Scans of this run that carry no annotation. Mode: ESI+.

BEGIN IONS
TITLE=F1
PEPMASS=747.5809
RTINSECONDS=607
135.005 14
158.971 7
200.951 22
225.116 9
226.953 19
270.941 7
270.979 30
479.337 21
545.418 6
545.472 6
546.468 7
744.591 7
745.592 24
747.582 100
END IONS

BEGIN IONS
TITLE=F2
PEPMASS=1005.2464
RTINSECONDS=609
135.006 5
216.920 5
226.950 22
270.987 8
294.940 5
357.076 5
362.931 15
392.890 8
430.915 6
528.836 5
798.491 16
799.501 13
1003.250 92
1005.241 100
END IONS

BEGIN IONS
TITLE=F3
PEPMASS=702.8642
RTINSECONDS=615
158.964 27
226.952 100
228.949 4
294.938 7
362.920 6
END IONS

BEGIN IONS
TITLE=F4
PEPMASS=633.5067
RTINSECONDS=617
158.930 5
158.967 53
225.105 6
226.952 100
267.125 5
294.919 6
294.941 12
362.926 5
375.284 6
377.262 21
378.249 5
630.578 5
631.532 59
633.509 97
END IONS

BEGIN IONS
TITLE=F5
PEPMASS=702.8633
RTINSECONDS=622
158.966 24
226.951 100
294.924 5
362.934 13
430.920 5
633.496 6
END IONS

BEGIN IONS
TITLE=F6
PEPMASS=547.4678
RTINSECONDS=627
135.005 2
140.975 3
158.966 3
175.031 3
216.924 3
218.914 2
271.137 2
291.218 6
292.221 4
544.490 3
545.358 2
545.409 6
545.485 8
547.467 100
END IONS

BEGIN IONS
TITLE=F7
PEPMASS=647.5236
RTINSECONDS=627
158.966 5
226.946 14
243.936 6
267.155 6
282.272 5
293.215 11
321.239 6
373.226 5
379.275 4
389.301 6
391.287 30
392.252 6
645.536 51
647.517 100
END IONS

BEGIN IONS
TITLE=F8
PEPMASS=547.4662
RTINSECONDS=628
176.072 2
211.086 2
219.219 1
225.114 1
226.958 1
255.099 1
291.204 3
291.231 7
292.230 2
545.351 1
545.397 1
545.447 1
545.490 2
547.468 100
END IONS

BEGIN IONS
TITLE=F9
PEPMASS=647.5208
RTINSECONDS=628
158.967 10
172.982 5
226.952 7
239.128 5
267.165 4
293.208 7
373.228 4
390.282 4
391.276 23
392.273 10
644.501 7
645.398 5
645.543 74
647.523 100
END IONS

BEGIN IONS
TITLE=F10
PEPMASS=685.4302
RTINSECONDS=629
158.956 5
216.920 4
292.199 5
349.236 4
413.836 4
547.334 7
547.466 100
548.407 5
548.461 40
549.456 6
549.493 5
618.506 5
685.426 37
END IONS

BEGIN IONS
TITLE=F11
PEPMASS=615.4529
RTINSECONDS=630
158.964 9
204.992 5
216.921 6
222.970 5
253.147 5
281.114 5
345.308 6
381.298 5
388.323 5
547.468 100
548.465 26
549.488 6
612.644 5
613.496 6
END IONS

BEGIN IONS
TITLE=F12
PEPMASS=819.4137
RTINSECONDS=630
135.001 8
158.967 57
160.031 6
200.957 8
216.924 9
226.950 100
227.954 5
270.977 7
294.147 5
294.918 6
316.932 5
362.917 13
430.910 5
547.449 12
END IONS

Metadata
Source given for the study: animalia
MS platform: maXis
Preparation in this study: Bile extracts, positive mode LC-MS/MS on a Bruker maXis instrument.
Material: bile
Method: positive mode LC-MS/MS, maXis
Project: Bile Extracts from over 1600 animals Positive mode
